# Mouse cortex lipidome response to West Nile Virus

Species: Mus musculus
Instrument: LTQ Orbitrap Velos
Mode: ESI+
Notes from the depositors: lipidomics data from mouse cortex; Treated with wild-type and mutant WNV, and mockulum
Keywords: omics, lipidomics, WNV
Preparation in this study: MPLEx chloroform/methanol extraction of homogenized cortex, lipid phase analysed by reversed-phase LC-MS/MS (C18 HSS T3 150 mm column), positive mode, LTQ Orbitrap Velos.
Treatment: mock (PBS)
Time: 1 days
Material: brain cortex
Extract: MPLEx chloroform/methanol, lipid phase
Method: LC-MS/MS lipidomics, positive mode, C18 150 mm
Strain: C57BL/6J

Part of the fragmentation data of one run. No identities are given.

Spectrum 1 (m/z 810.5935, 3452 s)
abundant: [146.9815, 605.5493, 627.5315]
less abundant: [184.0731, 751.5211]
low abundance: [99.9435, 131.0052, 140.8683, 157.9902, 222.9998, 361.4181, 363.3106, 467.2492, 549.7913, 798.0193]

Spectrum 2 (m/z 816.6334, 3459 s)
abundant: [184.0888, 675.6102, 773.5902]
less abundant: [185.1676, 807.2927]
low abundance: [186.0412, 504.3324, 625.8375, 772.6542, 775.0837]

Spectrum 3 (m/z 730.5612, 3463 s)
abundant: [339.2885, 340.2919, 341.2944]
less abundant: [390.2758, 391.2790, 392.2816]
low abundance: [95.0853, 97.1010, 109.1008, 111.1170, 121.1010, 135.1166, 149.1315, 266.2553, 292.2990, 293.3024, 294.3056]

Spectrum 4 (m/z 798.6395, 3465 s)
abundant: [755.5494]
less abundant: [414.3353, 657.6274, 675.6732]
low abundance: [184.1292, 487.4067, 756.5602]

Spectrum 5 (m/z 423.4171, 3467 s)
abundant: [369.4190]
less abundant: [349.2815, 423.4123]
low abundance: [163.1254, 223.2090, 313.0922]

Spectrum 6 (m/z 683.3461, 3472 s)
abundant: [173.0844, 177.1083, 216.1595, 324.3608, 333.3673, 397.3103, 400.3789, 497.3407]
less abundant: [189.0333, 204.1412, 265.2699, 301.2094, 334.2049, 415.2504, 590.4551, 664.6473, 666.2196]

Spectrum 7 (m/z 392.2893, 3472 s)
abundant: [294.3154, 392.2923]
less abundant: [295.3189]

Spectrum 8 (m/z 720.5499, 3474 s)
abundant: [579.6257, 720.5481]
low abundance: [184.0319, 396.2985, 409.3845, 440.3738, 464.4611, 491.8047, 631.8739, 675.6027, 692.7200, 701.7323, 702.5114]

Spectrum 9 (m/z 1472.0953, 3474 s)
abundant: [579.5328]
less abundant: [361.2726, 392.2881, 1297.6475]
low abundance: [91.0548, 100.8591, 132.9746, 164.9008, 203.1778, 269.2107, 280.0075, 294.3098, 403.2281, 484.3637, 507.4773, 599.5272, 676.9868, 713.7098, 716.1422, 935.0394, 952.6338, 1158.8054, 1277.5233]

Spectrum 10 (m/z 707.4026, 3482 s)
abundant: [184.1537, 209.9821, 609.5509, 610.6437, 688.8685, 697.8396]
less abundant: [181.1888, 350.2874, 351.3973, 370.9856, 377.4361, 396.6555, 409.3793, 420.4186, 439.3354, 441.3286, 471.4299, 551.8219, 587.6207, 590.3279, 593.6039]
low abundance: [645.7562]

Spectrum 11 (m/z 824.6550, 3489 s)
abundant: [184.0730]
less abundant: [185.0765, 264.2680]
low abundance: [124.9998, 186.0773, 252.2686, 644.6315]

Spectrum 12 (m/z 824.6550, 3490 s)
abundant: [644.6549, 662.6945]
less abundant: [646.7318, 807.5223]
low abundance: [183.9762, 264.2488, 294.2095, 540.3966, 632.7513, 645.4654, 806.3208]

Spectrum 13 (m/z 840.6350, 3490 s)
abundant: [184.0230]
less abundant: [185.0997]
low abundance: [186.0606, 491.3132, 535.7158, 541.3519, 554.7113, 558.6094, 576.6760, 578.8622, 627.5322, 641.8305, 655.7830, 678.8661, 717.6201, 742.7456, 798.3496, 823.8955]

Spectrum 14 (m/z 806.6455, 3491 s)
abundant: [184.0730, 262.2527, 264.2681]
less abundant: [250.2524, 252.2681, 282.2787, 626.5864]
low abundance: [95.0854, 109.1011, 121.1009, 135.1167, 266.2838, 280.2629, 614.5857, 628.6020, 644.5966]

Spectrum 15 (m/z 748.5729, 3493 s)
abundant: [607.6066]
less abundant: [184.0273, 605.5030, 606.6239]
low abundance: [280.3183, 364.3204, 373.4223, 385.4262, 483.2833, 649.6273, 650.4893, 651.6943, 730.5562]

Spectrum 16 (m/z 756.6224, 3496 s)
abundant: [615.6139]
less abundant: [614.6161, 738.6282]
low abundance: [366.3247, 390.3358, 391.2677, 392.4062, 576.5955, 613.5959, 697.4744]

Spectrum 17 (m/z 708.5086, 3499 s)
abundant: [496.2680, 552.3307, 608.3928]
less abundant: [495.2647, 551.3275, 607.3896, 664.4560]
low abundance: [440.2067]

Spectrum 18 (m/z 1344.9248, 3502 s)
abundant: [1327.0217, 1328.1086]
less abundant: [625.6187, 635.6138, 637.6876, 665.8018, 681.8452, 693.6377, 719.6369, 1329.3121]
low abundance: [664.4110]

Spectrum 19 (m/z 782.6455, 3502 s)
abundant: [184.0729]
less abundant: [262.2527, 263.2559]
low abundance: [124.9994, 146.9813, 250.2515, 251.2549, 264.2578]

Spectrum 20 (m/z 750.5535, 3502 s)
abundant: [607.6769, 608.6080, 609.6771, 707.5269]
less abundant: [606.7474, 732.6261]
low abundance: [364.2312, 365.0843, 386.1790, 390.1699, 393.6838, 412.4213, 459.3797, 605.8163, 610.5411, 627.6229, 705.5162, 708.5204]

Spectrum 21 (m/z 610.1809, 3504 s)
abundant: [355.0698]
less abundant: [149.0448, 221.0842, 239.0948, 281.0509, 285.0094, 299.0615, 400.9845, 415.0361]
low abundance: [167.0553, 225.0429, 266.9988, 344.9764, 418.9951, 489.0553]

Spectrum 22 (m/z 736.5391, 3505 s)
abundant: [183.9989]
less abundant: [185.0397, 558.6180, 663.5132]
low abundance: [174.9118, 185.9672, 264.2752, 266.2743, 282.2771, 294.3088, 295.3241, 497.4309, 538.6389, 576.6328, 607.4957, 621.2242, 673.6129, 676.8157]

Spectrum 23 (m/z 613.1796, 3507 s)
abundant: [149.0447, 221.0839, 285.0091, 286.0092, 287.0060, 355.0693, 356.0697, 357.0667, 358.0671]
less abundant: [150.0434, 151.0414, 167.0553, 222.0842, 223.0805, 224.0817, 239.0945, 240.0950, 241.0912, 281.0507, 282.0511, 283.0478, 284.0484, 288.0064, 299.0613, 300.0612, 301.0583, 302.0590, 402.9822, 403.9824, 418.0331, 421.9930]
low abundance: [346.9734, 401.9832, 416.0380, 417.0340, 420.9923]

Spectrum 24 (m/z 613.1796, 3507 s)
abundant: [594.6509, 595.5986]
less abundant: [269.2661, 356.1334, 357.0587, 358.0758]
low abundance: [284.2646, 355.0067, 381.4224, 577.8717]

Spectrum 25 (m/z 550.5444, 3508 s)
abundant: [265.2100, 532.5580]
less abundant: [264.2447, 266.2080, 495.2808, 520.5550]
low abundance: [282.2573, 283.2109, 284.2309, 285.2668, 530.5419, 531.6405]

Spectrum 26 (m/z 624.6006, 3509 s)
abundant: [568.2541, 606.6690]
less abundant: [221.0229, 227.0666, 236.2891, 313.3073, 314.3576, 439.2341, 443.2482, 482.1733, 483.4336, 512.3340, 548.6190, 551.6695, 561.4548, 594.6259, 607.8554]
low abundance: [135.1127, 140.1081, 161.1046, 168.1578, 239.1946, 270.1754, 295.1938, 437.3800, 511.2665, 519.4258, 567.3270]

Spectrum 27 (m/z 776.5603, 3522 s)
abundant: [183.9830, 392.2745, 733.6030]
less abundant: [385.4003, 635.6644, 653.5535, 758.6497]
low abundance: [187.1475, 231.0375, 263.2720, 285.3565, 396.3416, 419.3401, 476.5514, 493.1792, 598.6952, 651.4843, 678.8138, 734.4633]

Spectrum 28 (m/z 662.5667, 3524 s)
abundant: [313.3148, 340.3477, 607.4958, 617.4633, 644.6407, 645.6113]
less abundant: [269.1201, 287.1823, 339.3086, 341.3195, 361.3342, 551.4650, 599.5289, 606.8600, 627.4437, 646.4575]
low abundance: [163.0077, 204.1732, 205.1051, 265.2810, 267.2108, 314.2689, 322.3217, 324.2732, 331.2978, 362.3678, 380.3047, 424.3347, 474.6649, 558.0049, 574.5786, 603.3483, 604.8257, 618.0928, 619.6451, 653.4615]

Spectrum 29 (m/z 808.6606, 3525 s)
abundant: [184.0730]
less abundant: [185.0767]
low abundance: [124.9999, 186.0779, 264.2686]

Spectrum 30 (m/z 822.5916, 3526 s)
abundant: [681.5842]
less abundant: [183.9612]
low abundance: [512.3545, 527.4222, 536.3280, 554.6169, 556.3768, 615.4584, 637.7155, 682.4479, 763.4889]

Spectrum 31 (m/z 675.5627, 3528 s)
abundant: [269.2617, 656.9715, 657.6091]

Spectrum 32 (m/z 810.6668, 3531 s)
abundant: [751.5588]
less abundant: [183.9999, 627.5799, 669.6656, 792.7388]
low abundance: [630.6793, 648.8098]

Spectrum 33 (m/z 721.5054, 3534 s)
abundant: [580.5894]
less abundant: [184.0132, 579.7842]
low abundance: [552.7600, 623.6518]

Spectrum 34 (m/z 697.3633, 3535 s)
abundant: [311.2817, 323.3227, 680.3891]
less abundant: [305.2595, 312.3752, 340.0086, 599.5402, 679.4704]
low abundance: [209.2359, 577.6694, 598.5978, 641.3803, 678.4296]

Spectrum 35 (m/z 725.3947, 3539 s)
abundant: [483.4012, 627.6121, 628.5846, 707.6288]
less abundant: [203.1906, 292.3157, 341.2492, 343.2302, 409.2946, 410.3431, 427.4117, 563.5077, 580.8691, 640.5433, 689.8500]
low abundance: [183.0919, 269.1886, 283.3134, 315.2733, 405.1110, 601.6837, 605.6942]

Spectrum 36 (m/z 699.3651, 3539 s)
abundant: [682.2744]
less abundant: [305.2303, 325.2646]
low abundance: [165.0366, 311.3317, 312.1837, 313.3599, 324.3877, 340.9444, 341.7903, 602.0747]

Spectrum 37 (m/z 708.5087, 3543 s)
abundant: [423.2763, 588.7578]
less abundant: [247.1698, 443.1752, 610.6910, 634.3428]

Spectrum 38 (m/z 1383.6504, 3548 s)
abundant: [643.9691, 658.6259, 663.4910, 757.4908, 772.5848, 785.3978, 853.8046, 998.7191, 1018.0891, 1018.7303, 1081.8558, 1170.3304, 1194.9954, 1307.8331, 1340.0466, 1346.9266, 1364.8682, 1365.9103]
less abundant: [478.4886, 486.3013, 494.5218, 496.3745, 564.2638, 615.2103, 627.7125, 706.7825, 733.0685, 771.4879, 1042.6592, 1099.0074, 1213.2875, 1243.1385, 1261.1119, 1282.1000, 1295.3885, 1347.7755]

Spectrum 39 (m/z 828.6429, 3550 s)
abundant: [184.0404, 785.6071]
less abundant: [666.6965, 687.6698, 769.5841, 786.5884]
low abundance: [439.2957, 538.6605, 562.6383, 589.5011, 645.6274, 688.8151, 705.6560, 713.5957, 768.8597, 810.1721, 812.0396]

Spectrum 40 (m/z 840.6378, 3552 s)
abundant: [183.9841, 655.5720]
low abundance: [556.4548, 660.7968, 742.6340]
